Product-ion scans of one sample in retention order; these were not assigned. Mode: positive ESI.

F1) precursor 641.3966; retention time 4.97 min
BEGIN PEAKS
182.089	9%
189.075	9%
206.133	19%
207.099	32%
246.160	16%
268.135	16%
288.162	9%
315.193	24%
316.191	11%
331.153	11%
331.183	22%
333.203	100%
334.207	16%
335.164	9%
337.103	9%
337.167	10%
349.179	14%
355.188	20%
END PEAKS

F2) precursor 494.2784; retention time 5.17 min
BEGIN PEAKS
133.095	6%
142.126	5%
147.119	6%
150.137	5%
184.982	6%
239.094	12%
259.062	7%
288.916	5%
299.158	6%
328.894	5%
353.153	14%
355.158	5%
365.136	6%
385.234	6%
417.227	7%
447.907	6%
461.961	8%
494.272	100%
END PEAKS

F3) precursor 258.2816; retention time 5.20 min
BEGIN PEAKS
113.101	63%
121.101	57%
128.829	47%
133.063	49%
153.026	52%
157.105	58%
168.035	48%
185.028	46%
187.026	49%
188.985	54%
189.170	100%
203.088	49%
204.140	49%
210.102	56%
232.935	60%
239.052	56%
242.171	48%
256.263	84%
END PEAKS

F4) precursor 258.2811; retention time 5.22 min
BEGIN PEAKS
105.079	6%
109.099	7%
130.077	7%
140.079	6%
162.869	6%
171.026	6%
173.130	7%
181.844	6%
189.169	8%
196.090	8%
197.978	7%
199.069	9%
204.142	7%
204.930	9%
218.928	6%
218.992	7%
225.066	9%
258.280	100%
END PEAKS

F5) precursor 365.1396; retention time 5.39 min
BEGIN PEAKS
98.099	7%
138.100	6%
159.027	5%
166.889	5%
183.041	5%
201.122	5%
247.198	6%
286.308	8%
287.167	5%
308.794	6%
315.191	5%
331.223	6%
349.186	6%
362.207	5%
363.063	5%
363.166	6%
363.211	11%
365.137	100%
END PEAKS

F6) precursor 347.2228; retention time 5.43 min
BEGIN PEAKS
151.109	7%
165.025	6%
189.053	6%
198.091	6%
199.024	6%
203.139	7%
231.108	6%
262.978	7%
277.152	6%
287.127	6%
288.055	6%
304.229	7%
316.149	10%
316.203	6%
329.281	6%
345.204	47%
345.259	14%
347.219	100%
END PEAKS

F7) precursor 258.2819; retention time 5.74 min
BEGIN PEAKS
95.085	6%
104.940	10%
124.080	6%
156.106	7%
170.929	7%
178.952	6%
189.162	10%
191.153	7%
193.089	6%
200.789	7%
208.176	6%
212.207	6%
226.119	7%
227.116	7%
243.210	7%
256.263	9%
256.295	17%
258.279	100%
END PEAKS

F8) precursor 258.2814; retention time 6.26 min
BEGIN PEAKS
95.085	9%
98.969	9%
122.102	9%
182.906	10%
185.155	9%
189.163	9%
192.164	9%
206.074	10%
207.176	10%
222.185	9%
226.106	9%
232.028	8%
239.089	9%
240.137	9%
240.267	9%
256.259	18%
256.300	35%
258.279	100%
END PEAKS

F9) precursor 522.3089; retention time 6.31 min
BEGIN PEAKS
112.037	6%
142.091	5%
144.102	11%
145.108	6%
165.135	5%
209.122	5%
254.178	7%
264.177	5%
275.204	5%
276.156	20%
277.166	7%
295.083	5%
353.199	5%
387.217	5%
399.171	5%
443.206	5%
489.519	5%
522.302	100%
END PEAKS

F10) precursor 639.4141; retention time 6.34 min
BEGIN PEAKS
127.037	3%
200.093	3%
232.137	3%
235.123	4%
245.050	3%
260.175	3%
302.174	3%
305.181	4%
319.224	5%
321.217	3%
353.158	3%
362.241	4%
373.043	3%
541.244	3%
554.292	3%
619.420	3%
637.239	5%
639.406	100%
END PEAKS

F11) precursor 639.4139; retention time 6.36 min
BEGIN PEAKS
251.094	4%
257.105	3%
261.126	4%
263.059	4%
263.198	4%
287.140	4%
319.232	4%
320.221	4%
322.221	4%
341.203	8%
357.168	4%
401.209	3%
468.693	4%
521.313	4%
539.084	4%
542.968	5%
637.324	4%
639.408	100%
END PEAKS

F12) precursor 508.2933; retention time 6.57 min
BEGIN PEAKS
164.933	5%
229.071	8%
248.126	12%
252.119	5%
261.155	4%
278.117	5%
295.154	4%
324.140	5%
334.673	4%
338.225	5%
341.170	5%
362.190	11%
363.196	7%
369.202	5%
395.228	5%
431.821	5%
440.855	6%
508.287	100%
END PEAKS

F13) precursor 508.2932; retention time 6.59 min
BEGIN PEAKS
121.046	3%
188.140	3%
215.046	3%
248.126	13%
253.106	3%
267.116	3%
362.194	15%
367.166	4%
367.225	5%
368.226	5%
386.247	3%
428.249	4%
433.191	3%
434.215	4%
443.013	3%
476.254	4%
488.256	3%
508.288	100%
END PEAKS

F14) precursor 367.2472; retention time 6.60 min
BEGIN PEAKS
110.110	7%
165.125	5%
203.077	6%
219.140	6%
270.313	11%
270.948	6%
280.952	5%
286.153	6%
292.202	6%
295.158	7%
305.125	6%
324.322	5%
326.984	5%
330.079	6%
352.213	6%
362.976	6%
365.137	13%
367.245	100%
END PEAKS

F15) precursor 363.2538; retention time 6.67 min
BEGIN PEAKS
105.073	8%
117.066	8%
127.008	9%
167.090	15%
197.137	8%
209.154	8%
229.187	9%
237.008	9%
242.041	8%
257.193	7%
286.308	10%
287.316	11%
297.192	8%
328.689	8%
344.295	9%
361.140	8%
361.229	25%
363.250	100%
END PEAKS

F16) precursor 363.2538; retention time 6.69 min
BEGIN PEAKS
147.116	5%
161.092	10%
165.043	6%
187.129	5%
192.078	5%
194.078	5%
226.950	9%
241.196	5%
257.198	6%
275.154	6%
283.161	6%
286.312	20%
288.309	7%
295.158	5%
307.218	5%
326.211	6%
361.234	8%
363.249	100%
END PEAKS

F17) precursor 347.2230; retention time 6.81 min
BEGIN PEAKS
179.112	6%
180.112	5%
219.134	17%
221.115	79%
222.118	12%
259.163	13%
260.174	100%
261.176	25%
262.180	8%
270.312	10%
271.324	7%
292.166	5%
301.171	5%
302.177	6%
329.210	7%
345.209	7%
345.237	12%
347.218	40%
END PEAKS

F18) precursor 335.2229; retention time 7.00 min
BEGIN PEAKS
105.066	7%
117.068	9%
151.116	11%
157.113	7%
169.123	8%
181.062	8%
189.048	7%
191.174	8%
205.050	7%
221.115	9%
240.825	8%
249.185	8%
315.165	8%
319.912	8%
331.169	8%
333.202	15%
333.240	74%
335.220	100%
END PEAKS

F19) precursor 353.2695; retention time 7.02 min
BEGIN PEAKS
117.077	7%
162.974	7%
178.096	6%
191.971	7%
195.091	7%
219.010	6%
226.121	7%
289.218	7%
291.174	7%
291.266	6%
292.160	7%
298.687	7%
313.110	6%
315.227	7%
335.201	6%
341.163	6%
351.249	20%
353.266	100%
END PEAKS

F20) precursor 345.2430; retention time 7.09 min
BEGIN PEAKS
147.122	10%
149.134	9%
159.112	8%
163.076	9%
178.165	8%
189.062	10%
190.086	8%
203.097	8%
215.867	7%
220.143	15%
221.118	7%
261.144	15%
276.149	9%
286.311	13%
303.171	9%
321.168	8%
343.076	9%
345.239	100%
END PEAKS

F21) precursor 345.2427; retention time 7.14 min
BEGIN PEAKS
109.069	9%
133.067	9%
147.087	9%
151.004	9%
235.136	9%
270.320	9%
283.212	9%
286.314	13%
289.689	11%
291.137	9%
297.059	9%
301.182	11%
306.114	10%
307.135	25%
307.264	15%
327.194	9%
343.155	13%
345.240	100%
END PEAKS

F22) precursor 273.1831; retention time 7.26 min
BEGIN PEAKS
97.105	5%
103.080	4%
124.116	4%
135.128	3%
138.137	4%
193.193	5%
194.198	17%
202.023	4%
214.015	4%
214.877	4%
220.232	5%
227.978	4%
229.215	8%
230.218	13%
231.241	5%
231.274	3%
234.737	4%
273.181	100%
END PEAKS

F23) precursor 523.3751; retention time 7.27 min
BEGIN PEAKS
132.985	9%
194.197	9%
211.197	10%
215.102	9%
217.045	10%
235.085	9%
248.142	9%
269.173	10%
273.180	77%
274.183	18%
303.189	9%
305.181	9%
316.168	9%
322.148	9%
371.285	9%
401.170	9%
520.280	16%
523.369	100%
END PEAKS

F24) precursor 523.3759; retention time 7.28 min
BEGIN PEAKS
125.042	8%
217.118	7%
267.159	6%
273.092	7%
273.181	100%
274.181	35%
294.116	7%
297.179	8%
301.224	7%
306.180	7%
399.314	8%
425.213	8%
479.422	8%
483.342	12%
503.329	9%
520.288	9%
521.293	10%
523.369	67%
END PEAKS

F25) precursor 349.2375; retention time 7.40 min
BEGIN PEAKS
135.080	13%
144.055	6%
161.133	7%
166.096	7%
174.894	6%
219.137	18%
220.144	100%
226.127	7%
233.152	11%
249.120	6%
251.092	6%
261.148	50%
273.177	7%
283.319	7%
347.169	11%
347.213	9%
347.256	14%
349.236	31%
END PEAKS

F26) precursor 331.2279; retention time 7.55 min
BEGIN PEAKS
109.097	11%
129.094	6%
147.129	7%
149.056	7%
200.031	9%
219.004	6%
237.222	6%
239.182	8%
260.882	7%
265.174	8%
278.187	7%
317.179	9%
319.190	8%
320.738	7%
321.184	7%
329.210	11%
329.251	9%
331.225	100%
END PEAKS

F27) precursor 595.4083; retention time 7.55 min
BEGIN PEAKS
239.194	3%
249.108	4%
317.141	3%
317.180	100%
317.263	4%
318.182	30%
320.211	4%
322.169	3%
323.195	4%
333.106	4%
334.207	4%
335.188	20%
336.193	8%
343.229	5%
368.239	4%
459.173	4%
497.437	4%
593.404	4%
END PEAKS

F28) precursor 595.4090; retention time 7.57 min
BEGIN PEAKS
107.086	3%
165.128	3%
187.061	3%
203.065	3%
217.109	3%
303.216	3%
317.178	100%
318.181	20%
318.230	3%
319.183	4%
321.178	4%
324.165	3%
335.191	18%
335.241	3%
336.186	3%
339.173	3%
456.796	3%
593.311	6%
END PEAKS

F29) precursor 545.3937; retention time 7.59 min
BEGIN PEAKS
95.087	3%
191.142	3%
199.047	3%
211.205	4%
212.207	4%
213.226	4%
226.951	3%
277.185	3%
282.201	3%
317.178	100%
318.180	30%
319.188	3%
322.173	3%
335.190	25%
336.194	6%
531.407	3%
543.330	5%
543.868	3%
END PEAKS

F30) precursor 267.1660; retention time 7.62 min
BEGIN PEAKS
97.058	3%
97.108	3%
101.063	3%
103.076	8%
109.100	3%
117.090	3%
121.099	3%
140.030	4%
145.127	3%
159.140	3%
178.032	3%
211.207	14%
223.210	3%
228.013	3%
229.217	100%
247.227	7%
257.201	4%
265.145	3%
END PEAKS

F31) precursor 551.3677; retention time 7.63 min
BEGIN PEAKS
106.044	8%
107.084	6%
228.047	6%
231.062	6%
279.104	6%
279.163	6%
281.128	6%
283.133	18%
296.280	6%
301.149	10%
323.196	100%
328.083	6%
350.668	7%
415.275	7%
513.348	8%
513.414	6%
549.332	10%
551.366	15%
END PEAKS

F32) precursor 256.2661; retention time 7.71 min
BEGIN PEAKS
93.068	4%
113.901	5%
131.034	4%
135.123	4%
156.144	3%
165.079	4%
169.097	3%
173.977	5%
186.982	3%
195.103	3%
204.847	3%
211.066	4%
216.043	3%
222.978	4%
227.038	3%
238.256	4%
246.226	3%
256.264	100%
END PEAKS

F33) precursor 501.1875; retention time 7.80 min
BEGIN PEAKS
107.051	47%
158.963	64%
178.176	52%
226.950	100%
235.151	46%
245.957	46%
253.170	51%
283.127	48%
386.783	55%
389.802	47%
411.749	57%
456.196	50%
471.087	46%
473.353	46%
477.162	46%
499.200	46%
499.273	67%
499.313	74%
END PEAKS

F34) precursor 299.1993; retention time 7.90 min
BEGIN PEAKS
125.093	5%
149.098	5%
150.044	6%
171.169	7%
175.057	5%
181.155	5%
200.172	6%
212.094	5%
219.209	6%
220.212	8%
223.101	5%
238.218	7%
238.250	6%
241.144	5%
248.797	6%
256.235	9%
297.173	7%
299.195	100%
END PEAKS

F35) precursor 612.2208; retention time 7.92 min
BEGIN PEAKS
200.121	12%
248.125	68%
249.128	20%
252.116	12%
261.110	12%
267.111	10%
269.136	13%
362.193	84%
363.198	19%
366.185	15%
447.195	11%
500.148	11%
528.083	12%
569.087	12%
569.393	15%
570.391	16%
596.363	11%
612.216	100%
END PEAKS

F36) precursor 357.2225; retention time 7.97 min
BEGIN PEAKS
122.091	8%
150.096	8%
182.110	8%
261.222	8%
271.935	9%
279.150	8%
288.920	13%
290.112	7%
299.202	19%
316.815	8%
317.203	10%
321.236	30%
322.246	10%
331.169	8%
338.339	9%
355.285	15%
355.323	7%
357.219	100%
END PEAKS

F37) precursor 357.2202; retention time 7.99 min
BEGIN PEAKS
102.996	5%
139.007	4%
149.078	5%
201.046	4%
232.173	4%
272.155	5%
313.283	5%
318.152	5%
318.219	4%
321.202	4%
321.242	33%
321.908	4%
322.246	7%
338.344	9%
341.222	5%
348.956	6%
355.234	5%
357.217	100%
END PEAKS

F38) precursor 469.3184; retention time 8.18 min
BEGIN PEAKS
149.134	3%
151.989	3%
191.180	3%
236.215	3%
241.205	3%
321.241	5%
327.175	3%
328.198	3%
357.307	3%
392.278	4%
401.209	4%
410.204	3%
444.262	3%
454.387	4%
461.739	4%
466.531	31%
467.539	27%
469.314	100%
END PEAKS

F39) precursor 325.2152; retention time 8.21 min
BEGIN PEAKS
208.185	8%
243.233	20%
244.230	16%
262.207	16%
271.714	10%
278.222	8%
281.177	30%
286.309	8%
287.198	8%
289.726	9%
290.221	9%
290.723	8%
299.192	20%
300.190	9%
311.264	8%
317.194	9%
322.319	9%
325.211	100%
END PEAKS

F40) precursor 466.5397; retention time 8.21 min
BEGIN PEAKS
147.090	8%
187.028	7%
195.094	8%
233.230	7%
241.103	8%
241.199	6%
287.201	6%
296.318	6%
319.204	7%
367.212	7%
369.232	7%
373.185	7%
381.276	8%
383.144	7%
429.191	7%
463.768	9%
464.785	7%
466.534	100%
END PEAKS

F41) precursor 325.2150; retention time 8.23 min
BEGIN PEAKS
102.059	7%
135.116	7%
169.157	7%
185.052	8%
243.229	11%
244.246	7%
257.064	7%
263.214	7%
271.714	9%
277.219	12%
281.180	27%
282.180	10%
289.222	7%
292.728	7%
298.223	7%
299.191	16%
300.196	8%
325.211	100%
END PEAKS

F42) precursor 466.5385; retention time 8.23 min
BEGIN PEAKS
109.064	8%
169.180	11%
186.063	10%
242.285	7%
269.094	8%
337.204	8%
348.755	8%
362.055	8%
374.159	8%
385.281	9%
399.262	9%
401.186	9%
402.178	8%
418.273	9%
424.807	8%
428.288	9%
464.324	8%
466.534	100%
END PEAKS

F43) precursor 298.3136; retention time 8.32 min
BEGIN PEAKS
116.978	7%
209.160	4%
214.912	4%
217.193	5%
220.935	5%
223.112	5%
225.144	4%
228.170	5%
228.232	4%
229.238	5%
236.821	6%
243.213	5%
257.894	6%
258.278	4%
266.135	5%
279.124	5%
296.185	5%
298.311	100%
END PEAKS

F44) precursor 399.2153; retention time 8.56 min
BEGIN PEAKS
107.088	5%
121.103	5%
137.078	5%
179.146	5%
244.157	6%
259.915	5%
302.184	6%
312.325	5%
315.693	5%
327.812	5%
329.371	5%
331.229	4%
338.206	5%
367.177	8%
381.316	7%
397.320	9%
397.391	5%
399.210	100%
END PEAKS

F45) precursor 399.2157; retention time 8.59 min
BEGIN PEAKS
95.035	4%
135.003	5%
159.120	5%
179.128	5%
189.162	5%
201.023	6%
265.962	4%
273.108	4%
289.262	5%
297.995	4%
321.241	8%
328.090	4%
332.956	4%
333.236	5%
369.014	5%
380.161	5%
397.274	8%
399.211	100%
END PEAKS

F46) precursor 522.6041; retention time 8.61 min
BEGIN PEAKS
125.100	62%
144.959	56%
176.916	50%
205.027	55%
205.147	51%
225.105	100%
285.245	52%
308.339	52%
322.247	49%
365.254	68%
367.269	57%
403.292	54%
479.349	71%
489.312	51%
504.059	50%
507.505	67%
509.988	75%
520.427	94%
END PEAKS

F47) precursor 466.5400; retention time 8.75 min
BEGIN PEAKS
121.116	4%
217.204	3%
219.228	4%
226.124	3%
244.290	4%
270.326	4%
297.202	4%
304.201	4%
314.301	3%
344.294	3%
347.225	4%
401.213	3%
409.388	5%
424.187	3%
427.391	5%
428.392	6%
463.301	4%
466.534	100%
END PEAKS

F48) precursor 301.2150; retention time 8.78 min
BEGIN PEAKS
95.085	5%
127.149	5%
129.055	5%
131.107	5%
140.150	4%
145.122	4%
174.158	5%
187.166	5%
239.238	13%
240.241	12%
257.249	29%
258.251	100%
259.256	7%
283.195	5%
298.312	8%
299.310	7%
299.347	5%
301.212	58%
END PEAKS

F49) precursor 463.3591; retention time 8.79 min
BEGIN PEAKS
107.090	30%
172.110	31%
184.919	34%
204.127	100%
230.959	30%
242.277	52%
257.955	40%
291.191	31%
295.212	35%
296.736	44%
313.202	71%
319.232	36%
322.247	38%
373.216	32%
405.341	34%
460.397	33%
461.328	57%
463.363	93%
END PEAKS

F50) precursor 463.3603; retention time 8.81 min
BEGIN PEAKS
157.018	68%
198.963	83%
214.256	68%
219.119	83%
295.199	84%
307.249	73%
313.206	65%
318.287	71%
359.703	68%
415.972	87%
421.229	71%
427.389	67%
433.099	90%
436.261	70%
445.290	68%
449.378	67%
460.292	100%
461.275	95%
END PEAKS

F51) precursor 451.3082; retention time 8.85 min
BEGIN PEAKS
95.085	23%
139.105	30%
183.065	24%
211.069	23%
228.230	26%
237.054	23%
243.153	24%
314.215	30%
318.944	23%
351.190	27%
370.296	24%
385.151	23%
391.285	64%
401.811	31%
430.184	26%
449.291	23%
449.324	48%
449.373	100%
END PEAKS

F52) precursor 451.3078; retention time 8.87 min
BEGIN PEAKS
109.103	4%
140.124	4%
151.146	4%
259.292	4%
280.168	4%
293.065	4%
300.239	4%
318.361	4%
324.258	6%
372.217	5%
383.439	4%
385.203	5%
413.254	8%
419.360	4%
432.342	4%
432.375	4%
449.370	9%
451.302	100%
END PEAKS

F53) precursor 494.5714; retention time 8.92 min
BEGIN PEAKS
119.097	7%
192.039	7%
240.266	7%
279.053	7%
376.016	7%
409.188	7%
419.294	7%
437.217	6%
450.384	6%
457.165	6%
461.229	6%
469.977	6%
481.296	6%
491.256	8%
491.390	6%
492.546	7%
492.764	6%
494.565	100%
END PEAKS

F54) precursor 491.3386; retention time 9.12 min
BEGIN PEAKS
221.141	19%
226.948	27%
263.117	19%
288.913	17%
290.946	16%
315.226	19%
364.809	23%
366.144	15%
385.163	17%
423.344	100%
424.352	22%
425.376	21%
439.129	24%
449.371	32%
450.385	24%
467.389	26%
467.473	20%
488.364	39%
END PEAKS

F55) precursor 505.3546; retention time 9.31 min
BEGIN PEAKS
135.118	49%
168.141	55%
172.123	64%
175.134	52%
184.879	53%
258.098	60%
284.287	51%
308.339	65%
344.896	56%
345.222	52%
361.165	57%
371.273	61%
413.253	69%
435.389	77%
464.347	100%
501.876	51%
503.297	93%
503.517	71%
END PEAKS

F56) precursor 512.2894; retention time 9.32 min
BEGIN PEAKS
205.152	7%
276.203	10%
309.213	8%
340.166	13%
341.171	11%
355.053	8%
447.894	8%
478.429	7%
492.416	8%
495.517	8%
508.543	13%
509.577	41%
509.678	8%
510.389	8%
510.443	11%
510.554	11%
510.586	17%
512.284	100%
END PEAKS

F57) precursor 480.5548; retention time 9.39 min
BEGIN PEAKS
143.096	9%
169.007	8%
226.953	10%
231.025	7%
235.200	7%
258.281	7%
313.279	9%
357.069	7%
438.692	8%
438.980	7%
439.251	7%
439.313	15%
446.290	8%
447.064	8%
458.085	8%
462.363	8%
464.226	7%
480.549	100%
END PEAKS

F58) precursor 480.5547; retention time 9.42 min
BEGIN PEAKS
153.095	5%
170.191	6%
221.192	6%
226.944	6%
242.037	9%
269.028	6%
314.675	6%
342.251	5%
344.870	5%
402.197	7%
421.155	7%
439.325	9%
440.316	17%
464.428	6%
477.300	7%
478.145	5%
478.336	6%
480.550	100%
END PEAKS

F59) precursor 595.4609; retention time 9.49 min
BEGIN PEAKS
123.142	67%
195.121	75%
218.054	79%
252.876	75%
267.041	100%
311.228	88%
326.896	70%
347.169	89%
425.249	77%
463.403	70%
480.777	77%
482.367	75%
497.250	82%
525.296	86%
535.595	84%
553.437	77%
593.450	84%
593.518	72%
END PEAKS

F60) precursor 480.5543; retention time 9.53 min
BEGIN PEAKS
111.123	4%
119.055	4%
141.989	5%
175.155	4%
257.303	4%
258.281	4%
263.117	4%
309.195	5%
401.113	4%
437.380	5%
441.329	6%
442.334	4%
463.176	5%
464.402	4%
477.329	6%
478.332	6%
478.533	7%
480.549	100%
END PEAKS

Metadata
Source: Cyanobacteria
Mass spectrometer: maXis
Preparation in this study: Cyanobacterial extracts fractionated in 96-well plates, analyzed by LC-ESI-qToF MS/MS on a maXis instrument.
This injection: method: LC-ESI-qToF MS/MS, maXis
Study: Cyanobacteria
